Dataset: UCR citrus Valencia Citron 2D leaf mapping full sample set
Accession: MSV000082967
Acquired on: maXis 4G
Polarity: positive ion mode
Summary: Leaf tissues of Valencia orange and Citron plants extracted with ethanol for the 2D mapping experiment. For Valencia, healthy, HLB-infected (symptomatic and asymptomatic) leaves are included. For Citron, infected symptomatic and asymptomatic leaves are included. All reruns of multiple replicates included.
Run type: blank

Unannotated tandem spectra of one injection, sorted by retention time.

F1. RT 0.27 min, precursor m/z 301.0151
79.028	5
81.071	4
118.087	4
130.979	4
133.988	3
135.970	5
143.095	4
158.065	3
168.008	8
169.097	3
185.090	6
186.091	35
186.936	7
187.090	6
193.141	7
204.031	7
206.030	6
221.057	100
222.062	22
223.022	5
223.063	17
255.057	4
262.012	3
279.912	6
299.098	4

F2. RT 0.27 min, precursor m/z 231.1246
74.951	4
107.057	3
135.015	4
136.061	3
141.044	4
143.059	4
145.078	3
158.076	27
161.069	3
163.010	3
174.086	5
177.958	3
185.085	5
186.075	7
187.069	3
196.049	6
202.938	4
203.092	42
208.955	5
209.011	3
212.980	2
221.069	3
231.124	100

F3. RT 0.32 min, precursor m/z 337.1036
150.065	12
204.892	7
268.075	5
279.922	5
297.165	19
319.307	9
337.101	100

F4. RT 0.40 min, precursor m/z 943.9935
120.987	12
429.751	8
662.174	12
690.709	8
720.643	10
737.199	9
792.124	10
835.699	10
837.578	5
886.319	5
944.002	100

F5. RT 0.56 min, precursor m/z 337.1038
125.060	13
158.980	10
172.998	7
199.059	10
228.928	12
233.077	9
241.947	10
257.838	5
273.956	9
299.011	9
301.145	7
309.885	9
314.150	15
337.106	100

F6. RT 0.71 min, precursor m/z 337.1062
116.069	8
153.023	14
182.997	8
191.871	8
191.998	10
245.010	6
252.912	9
262.975	11
267.069	14
270.828	11
275.987	8
286.971	11
293.915	14
295.203	4
314.936	10
320.131	11
337.104	100

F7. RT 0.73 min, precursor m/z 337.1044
147.125	11
205.879	11
206.987	7
220.954	9
288.944	11
291.906	16
299.373	15
308.872	9
310.205	7
319.248	11
329.868	12
333.927	13
337.103	100

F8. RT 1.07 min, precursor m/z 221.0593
112.992	6
118.946	8
143.985	5
149.025	5
157.002	8
162.994	8
176.945	6
185.073	6
186.087	17
186.117	7
205.084	8
221.060	100

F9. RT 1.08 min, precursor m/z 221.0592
74.962	8
84.959	8
108.068	8
125.033	5
130.893	3
134.935	5
144.045	7
151.002	5
161.961	7
180.941	11
180.983	5
181.054	6
185.086	15
186.090	24
187.023	12
187.093	7
189.972	9
193.955	6
221.061	100

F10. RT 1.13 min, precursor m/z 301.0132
114.030	11
131.971	9
156.890	10
159.010	10
159.086	10
167.175	12
185.079	25
186.092	32
201.008	7
204.040	11
213.915	8
221.058	100
222.942	11
223.055	34
223.988	8
224.059	9
227.932	11
235.892	14
236.939	8
248.899	8
251.901	10
252.956	8
257.934	14
259.004	14
279.045	9
280.894	14
283.258	11
301.015	9

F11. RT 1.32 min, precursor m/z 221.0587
107.060	19
108.068	12
145.047	8
185.061	6
185.086	30
186.088	43
194.975	11
221.061	100

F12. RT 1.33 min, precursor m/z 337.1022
159.008	10
161.010	7
181.165	17
185.045	9
203.890	7
212.952	11
233.017	6
234.933	11
238.895	7
244.899	12
250.909	14
258.066	14
277.146	7
281.027	6
289.980	9
292.875	5
315.104	7
337.104	100

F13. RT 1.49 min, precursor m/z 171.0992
108.909	5
113.935	7
128.967	7
129.951	10
147.990	12
164.900	9
171.097	100

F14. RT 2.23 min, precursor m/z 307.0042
92.048	7
106.049	7
108.046	7
109.046	8
137.955	9
156.011	93
158.014	8
161.127	6
172.878	6
173.991	7
196.888	7
219.056	9
227.058	8
231.012	7
240.981	7
245.898	6
250.022	10
250.153	6
259.007	6
261.078	6
264.061	8
269.976	19
283.904	7
285.020	39
287.015	15
288.952	7
307.006	100

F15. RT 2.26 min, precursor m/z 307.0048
92.048	4
103.039	4
108.044	13
130.018	5
132.022	5
148.103	4
149.051	5
156.012	100
157.015	15
158.004	3
186.931	5
203.058	6
211.986	5
215.074	7
228.869	4
240.841	6
256.057	6
264.921	6
265.830	4
273.062	4
285.017	18
286.025	12
287.027	5
287.066	5
302.917	6
303.135	4
304.921	4
307.005	55

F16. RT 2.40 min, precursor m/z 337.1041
91.054	8
157.953	6
159.005	8
179.872	7
190.117	13
193.019	9
201.060	8
220.025	8
226.961	9
239.951	6
244.976	9
251.924	7
268.945	6
269.721	10
277.178	7
281.069	7
281.946	5
288.939	8
300.024	5
305.061	6
305.882	6
307.020	7
308.918	7
311.923	11
318.960	10
329.942	7
330.950	7
337.103	100

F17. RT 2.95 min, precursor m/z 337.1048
123.113	6
133.054	10
165.993	5
168.979	7
174.991	10
181.119	7
182.964	4
205.037	5
205.128	7
222.948	6
240.963	6
246.158	10
274.005	12
274.909	7
274.998	5
275.091	8
275.869	5
281.195	9
285.115	9
287.907	6
292.919	4
294.897	5
300.102	5
310.132	4
313.893	5
335.169	6
337.105	100

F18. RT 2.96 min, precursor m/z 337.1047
102.971	7
181.086	6
201.026	6
215.987	10
220.030	6
221.069	10
223.955	12
229.119	8
234.910	7
246.930	10
246.954	10
260.077	6
260.146	7
272.984	6
281.051	8
292.939	9
294.856	6
299.916	8
300.989	6
304.963	7
309.022	7
309.059	7
312.961	7
317.971	6
322.041	13
331.211	7
333.031	9
337.103	100

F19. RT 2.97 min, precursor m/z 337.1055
120.957	10
159.080	8
192.889	7
210.115	6
212.911	6
217.939	7
218.947	9
227.942	10
235.013	10
240.927	8
260.060	7
267.949	8
271.084	6
279.921	6
283.968	8
286.054	6
287.937	6
296.920	9
297.076	6
311.821	10
312.113	6
312.897	6
315.937	11
317.190	7
325.936	11
334.736	11
334.935	7
337.107	100

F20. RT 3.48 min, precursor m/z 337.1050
115.076	6
125.030	6
149.068	11
207.098	6
226.995	7
238.994	8
261.828	7
264.022	12
271.944	9
272.961	6
278.004	12
283.026	7
283.167	10
293.002	11
297.110	7
298.967	10
308.924	9
311.145	8
313.129	8
314.882	9
316.019	7
323.941	8
330.787	6
330.922	6
331.920	9
335.227	10
335.253	10
337.106	100

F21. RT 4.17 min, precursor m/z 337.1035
76.927	6
123.116	13
155.096	13
189.984	6
197.009	18
202.104	8
206.027	7
241.958	12
241.990	11
248.891	14
253.938	8
261.092	9
263.872	8
272.940	16
289.940	9
295.083	6
297.103	5
297.868	10
302.940	7
313.093	7
313.210	7
314.927	12
319.379	18
331.959	10
335.189	8
335.230	12
337.103	100

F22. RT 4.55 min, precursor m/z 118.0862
117.936	15
118.086	100

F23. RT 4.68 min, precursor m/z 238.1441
127.887	5
136.111	12
148.078	8
150.937	3
152.954	6
166.999	5
170.911	5
173.007	5
175.016	6
176.976	5
177.986	4
178.120	47
179.126	16
194.940	7
202.919	5
203.073	4
213.943	4
216.016	9
231.937	6
234.930	3
238.146	100

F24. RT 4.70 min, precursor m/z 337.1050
90.977	7
136.988	9
140.000	7
150.938	10
183.002	12
184.969	7
216.935	7
221.998	8
223.019	10
228.030	10
234.913	7
241.001	8
244.012	7
258.015	8
273.982	9
277.927	7
279.091	7
279.973	9
295.200	8
297.106	9
298.967	8
299.093	8
310.932	8
311.878	9
315.919	9
326.904	8
329.048	10
337.103	100

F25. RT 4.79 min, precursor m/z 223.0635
152.030	49
155.983	30
169.993	22
176.022	25
178.113	23
181.013	26
182.963	27
187.002	24
191.984	29
197.126	36
201.029	24
201.975	25
207.030	93
208.959	25
211.170	31
223.066	100

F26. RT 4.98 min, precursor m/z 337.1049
80.948	12
134.014	6
166.005	10
166.978	6
194.855	10
200.972	8
202.900	8
211.000	7
222.929	11
246.912	12
258.958	7
259.996	7
269.015	7
270.113	8
290.851	8
290.942	9
292.860	11
298.864	6
299.102	7
306.896	20
310.909	14
319.201	6
321.105	9
323.125	7
323.263	7
324.119	9
325.311	9
337.107	100

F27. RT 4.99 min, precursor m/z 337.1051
90.977	9
153.022	7
202.096	11
213.054	9
215.101	5
243.059	9
249.099	7
251.096	5
251.164	5
251.757	6
261.052	6
264.010	10
287.039	5
294.891	5
296.881	9
297.315	5
297.908	6
302.057	11
306.014	13
306.673	7
309.056	8
309.923	8
311.064	9
315.934	8
316.084	5
320.973	11
331.207	10
337.104	100

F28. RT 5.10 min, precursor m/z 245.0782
116.984	9
139.073	8
146.027	12
158.961	10
162.009	10
169.975	10
176.987	10
199.098	6
200.035	7
201.012	11
202.079	7
202.110	8
206.044	10
215.053	7
217.888	6
219.945	5
221.995	11
229.106	10
231.892	11
245.074	100

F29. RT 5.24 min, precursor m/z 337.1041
98.973	7
101.935	9
112.922	8
149.058	12
175.017	10
192.945	11
226.950	9
227.108	7
237.112	5
252.872	9
255.066	11
266.975	16
282.142	7
291.150	11
301.964	11
303.190	10
304.877	9
308.901	7
309.132	10
311.871	9
314.034	11
324.224	7
328.083	6
333.383	13
337.106	100

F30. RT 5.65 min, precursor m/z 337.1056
123.049	16
123.114	6
154.932	8
157.018	6
161.993	6
167.038	7
167.992	6
173.016	10
201.012	7
227.131	8
229.074	9
233.020	8
238.979	6
242.105	7
246.128	7
248.895	12
271.122	6
277.032	7
278.908	10
280.044	6
293.911	6
294.002	7
308.923	8
308.949	8
318.120	7
319.932	7
326.947	8
337.104	100

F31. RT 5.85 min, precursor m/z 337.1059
123.125	11
131.934	12
205.032	16
208.980	9
212.994	8
218.946	7
226.915	8
230.957	10
251.862	6
272.053	7
277.978	10
280.909	6
281.988	12
286.967	9
294.891	12
298.020	9
310.870	9
311.979	15
315.945	9
319.195	8
319.949	7
320.976	7
322.962	15
325.914	7
327.040	10
332.928	5
335.146	16
337.107	100

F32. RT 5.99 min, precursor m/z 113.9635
85.067	19
90.000	16
90.946	69
100.944	22
108.960	13
113.963	100

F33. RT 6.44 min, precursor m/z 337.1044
161.028	5
176.970	6
189.026	5
192.877	5
213.892	10
216.996	3
218.049	8
237.112	4
258.109	5
260.135	8
273.971	6
279.043	6
300.073	7
301.962	5
304.930	8
306.913	8
308.915	4
322.226	5
335.098	9
337.106	100

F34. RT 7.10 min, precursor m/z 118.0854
106.517	11
118.086	100

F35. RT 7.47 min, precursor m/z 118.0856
98.977	13
118.085	100

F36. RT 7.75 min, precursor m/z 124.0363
123.092	10
123.966	13
123.996	8
124.036	41
124.087	100

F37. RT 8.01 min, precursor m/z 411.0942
204.961	8
207.064	7
223.060	4
225.024	5
241.004	8
276.178	7
279.923	7
286.049	7
295.058	15
295.154	7
298.084	7
301.062	6
319.934	7
329.900	6
347.875	4
353.285	8
363.923	6
368.054	6
370.925	7
374.836	6
387.107	6
411.100	100

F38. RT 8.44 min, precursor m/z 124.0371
110.933	81
117.957	81
119.032	100

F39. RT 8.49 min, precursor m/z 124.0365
82.925	20
119.964	23
124.037	100

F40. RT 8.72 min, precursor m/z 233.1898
121.103	8
127.006	9
133.968	26
141.003	8
149.015	7
155.062	7
157.025	7
160.075	13
163.942	11
168.944	9
169.952	7
186.014	8
190.165	8
192.848	6
194.987	5
201.134	8
204.156	11
210.034	8
210.800	4
215.023	9
216.879	7
217.164	10
221.011	7
223.072	8
233.192	100

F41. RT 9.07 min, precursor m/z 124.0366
123.955	12
124.005	4
124.035	13
124.087	100

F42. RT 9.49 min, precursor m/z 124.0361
110.934	36
116.972	38
120.969	45
124.037	100

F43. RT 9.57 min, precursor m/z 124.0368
122.959	8
123.074	21
123.954	8
124.034	12
124.061	8
124.088	100

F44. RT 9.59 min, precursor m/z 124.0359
84.959	30
110.935	26
116.972	24
124.036	100

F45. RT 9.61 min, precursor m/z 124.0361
123.050	10
123.099	8
123.962	28
124.026	10
124.087	100

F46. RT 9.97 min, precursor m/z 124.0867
116.971	11
124.086	100

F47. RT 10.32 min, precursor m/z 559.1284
139.093	4
196.994	3
223.063	2
225.066	2
228.074	3
247.168	2
297.065	2
301.054	2
341.012	4
356.123	3
357.072	2
358.069	4
371.105	2
372.873	2
380.889	3
457.887	3
461.358	3
489.393	5
498.201	2
559.130	100

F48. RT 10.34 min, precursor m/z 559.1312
82.943	2
90.975	2
125.031	1
172.100	1
191.002	1
193.035	2
231.086	1
244.051	2
268.994	2
281.025	2
283.032	1
300.078	2
307.191	2
328.995	2
355.072	2
357.068	2
358.068	1
363.929	1
372.018	1
372.095	1
374.089	2
377.873	1
453.881	1
513.393	2
544.025	2
556.443	1
557.021	1
559.132	100

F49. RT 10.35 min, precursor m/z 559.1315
113.056	3
194.838	1
219.987	2
226.029	2
240.917	2
301.064	2
303.022	2
311.868	3
324.106	4
355.066	2
355.084	3
357.061	2
358.059	3
372.762	3
374.082	3
424.767	2
483.193	3
550.831	2
552.378	1
556.306	4
559.132	100

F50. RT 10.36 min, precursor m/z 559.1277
135.002	3
215.990	3
223.065	5
227.044	4
316.915	3
324.950	3
358.062	4
358.146	3
362.131	4
394.287	3
399.044	4
429.855	3
449.855	3
477.165	3
545.311	2
557.248	3
557.359	5
559.135	100

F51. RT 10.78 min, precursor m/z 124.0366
115.955	13
124.037	100
